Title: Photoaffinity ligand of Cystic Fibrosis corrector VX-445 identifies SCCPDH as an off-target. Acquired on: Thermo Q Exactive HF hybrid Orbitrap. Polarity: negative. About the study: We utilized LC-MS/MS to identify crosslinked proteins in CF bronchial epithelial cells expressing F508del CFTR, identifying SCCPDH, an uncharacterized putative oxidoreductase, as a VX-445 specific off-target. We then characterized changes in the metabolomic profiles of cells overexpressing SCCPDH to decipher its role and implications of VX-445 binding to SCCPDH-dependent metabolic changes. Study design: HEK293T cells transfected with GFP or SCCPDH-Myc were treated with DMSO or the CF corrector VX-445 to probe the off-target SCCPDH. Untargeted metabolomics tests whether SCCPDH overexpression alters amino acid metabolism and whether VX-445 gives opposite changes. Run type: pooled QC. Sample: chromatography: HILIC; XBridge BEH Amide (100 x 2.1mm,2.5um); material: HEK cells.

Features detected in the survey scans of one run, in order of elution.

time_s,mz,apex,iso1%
238,191.013,3.6e4,-
238,182.987,2.9e4,-
238,255.006,2.4e4,-
238,164.996,2.9e4,-
238,287.032,2.4e4,-
238,139.984,1.9e5,-
238,135.006,2.8e4,-
239,167.055,1.3e5,-
239,391.002,5.3e4,-
239,353.004,3.8e4,-
239,214.151,3.1e4,-
239,171.007,2.7e4,-
239,145.050,4.0e4,-
239,315.027,2.5e4,-
239,159.007,4.1e4,-
239,187.047,3.3e4,-
239,127.001,4.2e4,-
240,136.862,1.0e5,-
240,330.117,3.5e4,-
240,102.056,3.1e4,-
240,267.009,2.9e4,-
240,92.996,1.5e5,-
240,73.029,5.5e4,-
240,188.092,4.5e4,-
240,197.002,2.8e4,-
240,597.019,2.4e4,-
240,170.987,7.1e4,-
240,144.102,7.0e4,-
240,258.060,3.4e4,-
240,236.999,3.4e4,-
240,190.993,2.8e4,-
240,285.017,2.5e4,-
240,262.130,6.2e4,-
240,367.019,3.2e4,-
240,187.941,6.2e4,-
240,146.987,5.4e4,-
240,429.036,2.8e4,-
240,140.985,2.7e4,-
240,91.029,2.4e4,-
241,214.033,6.0e4,-
241,209.004,7.3e4,-
241,286.996,4.1e4,-
241,212.998,2.9e4,-
241,232.932,2.7e4,-
241,141.016,2.6e4,-
241,120.990,2.4e4,-
241,94.995,8.4e4,-
241,273.017,7.7e4,-
241,176.997,6.8e4,-
241,305.023,5.3e4,-
241,333.018,5.2e4,-
241,231.023,3.0e4,-
241,397.030,2.8e4,-
241,295.001,2.5e4,-
242,144.991,8.8e4,-
242,139.984,1.8e5,-
242,134.046,1.9e5,7
242,107.025,5.1e4,-
242,527.015,2.5e4,-
243,254.990,3.3e4,-
243,136.964,2.4e4,-
243,146.938,1.0e5,-
243,84.009,2.7e4,-
244,245.003,2.9e4,-
244,160.841,9.6e4,-
244,152.996,6.0e4,-
244,337.029,4.6e4,-
244,164.835,3.2e4,-
244,477.018,2.9e4,-
244,190.928,1.6e5,-
244,162.838,9.0e4,-
245,211.082,2.7e4,-
246,146.965,5.3e4,-
246,258.916,2.6e4,-
246,165.076,4.4e4,-
247,106.041,6.5e4,-
247,484.980,2.4e4,-
248,475.022,3.2e4,-
249,407.037,6.7e4,-
249,383.075,3.4e4,-
250,189.040,7.6e4,-
250,633.101,5.9e4,-
251,106.041,8.0e4,-
251,361.094,4.4e4,-
251,416.991,4.6e4,-
251,334.058,1.2e5,19
251,340.052,3.4e4,-
252,544.135,1.0e5,-
252,539.143,2.9e4,27
252,859.166,2.9e4,35
252,815.202,4.8e4,37
252,385.055,4.5e4,-
253,565.113,1.9e5,23
253,837.184,4.3e4,-
253,542.134,3.1e4,-
254,160.061,2.1e5,8
254,432.131,5.7e4,19
254,139.018,9.0e4,-
255,187.860,7.0e4,-
255,189.858,5.5e4,-
